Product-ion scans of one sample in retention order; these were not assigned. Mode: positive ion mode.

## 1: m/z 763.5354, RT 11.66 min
strong (>30%): 763.5370
medium (5-30%): 761.5207 761.3326 760.4882 742.4886 739.5286 692.5742 681.3149 632.4372 551.8724 539.3475 538.3293 510.8535 492.3639 475.3154 437.3006 428.2316 423.3011 379.9750 352.1501 321.7751 317.2199 313.1998 299.0652 298.0176 280.1532 266.1093 226.9548 205.0809 200.9543 200.1239 163.0495 131.0387 117.0881 90.9786 87.0470

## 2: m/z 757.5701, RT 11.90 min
strong (>30%): 757.5678
medium (5-30%): 754.3451 673.5158 646.4592 645.4531 640.1978 610.7132 539.9294 535.1085 515.3806 496.1898 495.3311 484.9666 471.4170 467.2997 433.3424 422.9400 420.9014 386.1758 371.0931 359.0353 317.9202 314.2143 298.9784 258.1621 243.9919 243.9391 229.1431 211.0303 169.0765 158.9652 133.1059 132.1078 115.0766 103.8897 90.9908

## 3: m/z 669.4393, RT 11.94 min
strong (>30%): 669.4411 226.9545
medium (5-30%): 667.5072 667.4249 661.4684 626.0245 602.5336 588.8756 587.4293 586.4420 515.3250 511.5652 510.5975 476.3258 440.2238 434.9716 421.1607 353.9543 345.1238 328.9898 327.2254 312.2963 303.1694 295.1863 281.2957 258.0320 237.0591 218.9649 195.1356 195.0939 192.8320 176.0676 175.0324 171.1330 162.0585 158.9661

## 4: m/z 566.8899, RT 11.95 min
strong (>30%): 282.2757 226.9542 90.9754
medium (5-30%): 563.5526 548.3196 528.9841 526.3949 523.3890 522.4389 497.1395 485.0294 481.2672 432.9921 362.9305 315.1836 312.3314 310.3216 309.3217 299.2975 283.2663 281.2991 281.1123 272.9728 263.9766 252.8880 229.0896 219.0561 213.0138 176.0649 166.1098 162.0489 159.0860 158.9648 134.0207 121.9209 90.9911

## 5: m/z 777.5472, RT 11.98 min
strong (>30%): 777.5469 775.5325
medium (5-30%): 774.6282 773.6770 737.5161 717.5337 716.5559 665.4346 641.4844 613.4473 611.8973 594.7151 532.3112 528.8449 524.3196 521.3333 504.3752 494.9724 450.9265 391.9237 370.0111 336.9178 330.0025 319.2008 285.0994 268.0901 267.0973 242.2807 227.1581 221.0857 212.0537 191.1840 191.0768 190.1080 157.1232 89.0593

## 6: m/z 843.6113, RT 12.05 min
strong (>30%): 843.6068
medium (5-30%): 840.5588 826.6163 777.5377 776.9966 775.5123 760.5439 731.4857 726.6066 641.4857 591.3769 582.8425 551.3595 515.9575 509.3187 505.7716 498.9057 480.8536 449.9584 440.1743 406.9632 394.7541 369.0882 351.4195 346.0481 336.9232 331.0233 312.9926 287.9970 262.1713 252.8756 226.9545 215.1548 211.0197 204.1232 200.8672

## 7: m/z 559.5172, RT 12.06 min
strong (>30%): 559.5154
medium (5-30%): 557.5016 557.4310 536.3651 517.0671 515.3227 515.2831 488.4887 437.2954 422.2496 416.3554 409.7899 359.0544 350.1936 337.9590 323.1451 298.0204 294.9363 286.0460 252.8684 229.0169 226.9521 225.8869 224.9795 218.9170 216.9245 214.1521 176.0633 175.0294 173.0415 162.0530 161.0070 158.9706 135.0065 118.9754 90.9806

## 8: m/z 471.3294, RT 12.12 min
strong (>30%): 471.3271
medium (5-30%): 469.3865 468.4860 455.2042 415.2277 413.3017 407.3902 396.8228 390.9718 375.0758 371.2357 362.0281 319.0515 316.7972 311.1648 284.2596 280.9178 275.1305 245.0081 244.2898 184.8895 176.0663 151.0726 149.0417 147.1162 135.0069 134.0310 107.9670 104.9723
weak (<5%): 287.1898 253.0291

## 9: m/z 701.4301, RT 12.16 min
strong (>30%): 701.4327 226.9510
medium (5-30%): 699.4534 699.3324 698.4582 675.9482 652.0424 647.4282 531.0926 530.4651 519.3625 501.9322 447.9222 430.9178 423.9752 417.2441 394.2378 362.9265 349.2678 344.7685 326.9441 304.8020 296.9951 290.8537 258.1718 230.0589 227.9711 218.9143 216.9422 200.1177 176.0697 175.0320 158.9662 132.0987 131.0316 90.9776

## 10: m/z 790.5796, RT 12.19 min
strong (>30%): 790.5835
medium (5-30%): 787.5950 782.7077 756.4748 755.6931 747.4417 730.5153 719.6613 709.4691 607.1632 590.8983 564.9474 549.2134 509.8922 450.9491 423.9232 408.2067 369.8977 366.8073 352.8991 349.2722 345.2418 322.0175 312.0447 301.2073 264.1768 229.1557 226.9534 216.9380 200.9501 175.0323 163.0538 157.9871 132.1059 128.1084 87.0446

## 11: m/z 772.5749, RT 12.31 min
strong (>30%): 772.5750 226.9529
medium (5-30%): 770.5278 751.5281 714.5444 705.0167 660.4620 655.6315 615.0645 568.3990 500.1348 480.3552 474.9635 445.8843 419.1632 404.8473 401.0842 391.2816 382.8628 362.9351 350.2198 347.0203 306.1746 305.1181 299.0151 286.1806 267.0755 239.0891 223.1199 193.0967 186.1548 173.0181 162.0455 158.9679 125.8546 109.0773

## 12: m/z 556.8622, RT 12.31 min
strong (>30%): 556.8608 554.5177 554.3638 554.2962 553.8235 547.4902 534.2725 524.8333 519.2711 510.5189 427.2851 395.1425 371.1178 361.9533 354.8967 352.8918 350.9754 327.1996 323.9426 312.0357 300.3070 298.0162 296.9850 296.9096 291.9839 262.9854 250.8809 226.9523 216.9266 181.9450 158.9691 123.1177 96.9270 95.8555 87.0449 80.9498

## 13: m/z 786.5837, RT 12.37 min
strong (>30%): 786.5814 784.5669
medium (5-30%): 783.3832 783.0272 772.4937 732.5035 731.5192 729.5199 708.0374 674.4388 673.4410 669.5121 562.9886 526.7985 516.9892 467.1960 427.1690 395.7898 336.1408 335.2194 323.2910 317.1900 315.1399 312.0378 308.2051 297.1007 283.0074 260.0850 247.1535 241.0783 239.0547 220.9569 216.9217 176.0617 175.0501 173.9917

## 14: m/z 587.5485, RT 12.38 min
strong (>30%): 587.5483
medium (5-30%): 585.9051 585.5178 585.4130 571.5490 566.3757 565.8601 478.9565 461.0287 459.3360 450.9895 447.0173 410.7393 391.2508 387.2777 382.9980 328.9559 315.0058 300.8646 295.2021 294.9391 283.2583 218.9212 217.9179 216.9210 205.1173 203.8892 184.8871 176.0651 169.0892 162.0502 160.0245 159.0903 129.9935 109.1019 90.9822

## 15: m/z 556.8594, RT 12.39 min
strong (>30%): 555.3497 554.8518 554.3588 553.8392 553.5338 553.4542 553.3483 551.4824 511.2018 420.8936 372.9766 360.1205 352.9026 349.1631 327.1987 312.0315 304.0002 298.0331 252.9595 240.7266 236.9356 234.8959 230.0404 226.9529 221.1461 218.9211 217.9414 216.9250 183.2123 175.0685 158.9596 135.0207 125.8900 90.9793 87.0447 56.9804

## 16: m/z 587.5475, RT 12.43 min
strong (>30%): 587.5521
medium (5-30%): 585.5369 583.5306 543.4637 493.1297 465.3589 460.3081 459.3306 448.8940 410.2803 401.9038 382.9865 333.2134 316.1889 314.9741 310.8212 304.9820 301.6963 284.9035 246.9317 246.0859 243.9420 242.9339 226.9534 224.8777 218.9169 216.9212 197.0193 182.9595 181.9526 179.0309 177.0759 176.0624 175.0363 128.9530 120.9871

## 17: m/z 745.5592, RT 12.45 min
strong (>30%): 745.5595 633.4436
medium (5-30%): 743.5173 743.3683 716.7359 716.6513 681.1377 675.4995 634.4563 611.3826 580.5540 577.3827 521.3632 521.3029 511.0056 473.3622 465.8878 407.9373 378.8091 377.2553 372.1642 360.9558 340.0567 337.8425 305.9870 243.9400 226.9526 216.9233 209.1118 202.1225 195.0076 176.0644 175.0433 135.0026 123.0450 118.0860

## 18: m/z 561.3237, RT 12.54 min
strong (>30%): 561.3286 559.5175 559.3799
medium (5-30%): 559.4352 559.3298 559.2358 557.7277 550.4280 536.3780 532.3982 522.5184 515.3235 513.2581 491.2730 491.0219 457.2855 371.1706 357.1540 356.9549 355.2743 339.9641 327.3319 325.1201 313.1246 307.1138 299.2979 282.2889 256.2267 226.9488 218.9169 206.8892 176.0589 162.0492 158.9607 144.0413 90.9747

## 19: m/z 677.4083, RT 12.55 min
strong (>30%): 677.4035
medium (5-30%): 675.5590 675.4534 657.5556 631.4301 608.3862 598.3808 535.3333 495.2843 482.5613 475.3221 472.9586 425.0025 418.2389 406.9651 393.2471 362.8608 358.1691 341.2225 341.0132 311.8806 287.0921 286.0489 270.9674 253.0292 235.0605 226.9492 200.9489 197.0946 176.0656 172.9785 166.9736 160.0295 135.0046 123.0777 80.9497

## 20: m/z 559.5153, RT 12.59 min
strong (>30%): 559.5139 226.9504
medium (5-30%): 557.4577 557.4218 516.2972 515.3205 513.3789 458.2795 401.2380 364.9878 357.1870 349.0142 323.1584 294.9490 287.9411 285.8098 282.2852 273.0206 269.0279 268.8128 246.0107 230.9848 222.9053 216.9226 196.9911 184.9869 175.0393 162.0556 159.9639 158.9639 140.9586 134.0153 132.9863 111.8577 90.9813 45.0009

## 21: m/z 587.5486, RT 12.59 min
strong (>30%): 587.5467
medium (5-30%): 585.6205 585.4467 584.8751 584.7357 579.5317 528.7343 460.3283 459.3240 450.9975 395.2121 381.9479 365.2650 347.2560 337.9579 329.1430 283.3015 282.2788 272.9844 271.1187 252.8802 247.9539 226.9560 220.0711 216.9215 214.9871 211.1482 210.9951 199.1285 176.0654 164.0910 162.0500 158.9647 148.9566 134.9998 132.9955

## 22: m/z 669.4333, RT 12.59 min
strong (>30%): 669.4268 226.9491
medium (5-30%): 667.4955 666.6364 648.7806 605.0018 574.9562 537.5287 536.4416 512.3840 498.9023 437.3439 395.9040 363.9289 362.9237 336.8041 328.0331 311.2906 297.0045 288.1840 286.8559 273.1834 270.9944 260.9478 259.9084 243.9540 241.0781 231.1843 216.9239 191.2386 182.8867 176.0639 158.9673 133.0849 117.0681 90.9792

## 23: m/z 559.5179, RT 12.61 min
strong (>30%): 559.5197 216.9240
medium (5-30%): 557.6011 557.4248 517.1522 516.3207 515.3048 502.0696 443.1423 432.9655 399.2501 394.0833 360.2187 356.9362 356.0692 355.1245 353.8818 333.0066 324.8944 298.0233 288.0023 286.9877 255.0348 229.9501 226.9563 218.9270 217.0151 214.9117 184.8953 176.0676 175.0396 172.0333 162.0510 158.0166 135.0046 90.9767

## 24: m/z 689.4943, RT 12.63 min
strong (>30%): 689.4930
medium (5-30%): 687.8284 682.3962 643.4346 625.2752 579.3846 578.3715 577.3665 577.2561 561.7812 558.1873 505.4018 468.2718 468.2015 466.3151 465.2430 460.0047 411.2790 409.1008 362.9247 352.8975 351.0114 347.0117 320.2525 286.0518 227.9539 227.0497 226.9488 218.9225 216.9242 176.0376 175.0420 167.9973 120.9870 117.0918 90.9776

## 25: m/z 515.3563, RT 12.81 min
strong (>30%): 515.3564
medium (5-30%): 513.6879 513.4097 480.0466 472.3683 469.3162 469.2411 444.3373 427.2734 415.2495 413.3033 413.2467 407.0788 404.0722 355.2306 348.8266 314.0481 312.8057 311.2957 304.1435 271.8571 256.2626 243.9366 226.9523 214.0885 188.0612 176.0648 175.9593 175.0534 161.0238 158.9631 149.1297 143.0142 115.0187 89.0090 83.9662

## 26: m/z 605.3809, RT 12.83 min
strong (>30%): 603.4101 538.3979 537.3891
medium (5-30%): 605.3824 602.7793 585.0340 572.7372 564.9993 558.0887 544.5202 541.4907 541.4073 539.3831 539.1755 537.4498 532.9482 524.3189 502.4432 462.2545 447.9589 447.4037 411.5008 387.2461 355.0641 344.9669 341.3213 329.2152 327.3423 299.0809 290.1414 181.0873 131.0312
weak (<5%): 603.5360 602.3401 503.3348 312.3087

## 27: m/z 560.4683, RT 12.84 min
strong (>30%): 558.5020 558.4404 557.4314 557.3751 550.7306 544.5388 517.3143 516.3190 515.3166 514.9252 513.3836 510.3028 477.3217 475.3042 470.2815 458.2866 457.2794 433.4697 417.4704 366.4021 334.2226 313.2087 297.2170 288.1369 277.0923 233.1502 199.1229 141.1593 138.1033 125.0260 87.0539
medium (5-30%): 115.0230

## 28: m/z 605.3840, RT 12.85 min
strong (>30%): 603.4088 538.4018 537.3952
medium (5-30%): 603.5479 602.4581 599.2664 588.5887 562.7013 545.4492 543.3387 540.4117 540.3263 539.3980 538.2996 538.0875 535.9592 534.3496 524.8205 472.2760 467.2092 463.1917 452.4390 436.3766 389.7544 370.2062 369.1971 361.0795 355.0721 333.1844 327.2852 242.9619 236.1744
weak (<5%): 464.8017

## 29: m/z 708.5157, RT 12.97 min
strong (>30%): 664.4642 663.4620 608.3981 607.3967 552.3290 551.3343 495.2682
medium (5-30%): 708.5096 706.5330 705.5470 704.5762 704.5182 665.4812 553.3273 538.3951 519.1282 497.2812 496.2704 434.2921 350.1639 312.0089 301.0114 292.2366 286.1499 280.2903 279.2761 278.1948 277.2069 276.1579 245.1189 234.0786 216.9198 215.1287 211.0285 176.0664 172.9769

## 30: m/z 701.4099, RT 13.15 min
strong (>30%): 701.4072 362.9263 226.9524
medium (5-30%): 699.4617 699.0065 698.9411 698.4629 694.6458 686.4390 685.4279 670.4499 669.4105 661.3854 564.4979 561.4955 530.9460 511.3286 508.9085 499.9123 494.9642 485.1551 350.1526 336.9219 322.1666 320.9938 304.1290 302.0214 294.9385 258.9195 246.1237 236.8993 224.9407 216.9241 215.1481 132.9867 107.9693

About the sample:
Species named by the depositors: Homo sapiens
MS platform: maXis
Study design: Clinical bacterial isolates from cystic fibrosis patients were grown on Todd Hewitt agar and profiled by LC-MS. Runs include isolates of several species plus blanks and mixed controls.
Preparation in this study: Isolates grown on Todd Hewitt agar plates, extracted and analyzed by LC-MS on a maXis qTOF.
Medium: Todd Hewitt agar
Material: clinical isolate from cystic fibrosis patient
Project: CF Strains Todd Hewitt Agar
Accession: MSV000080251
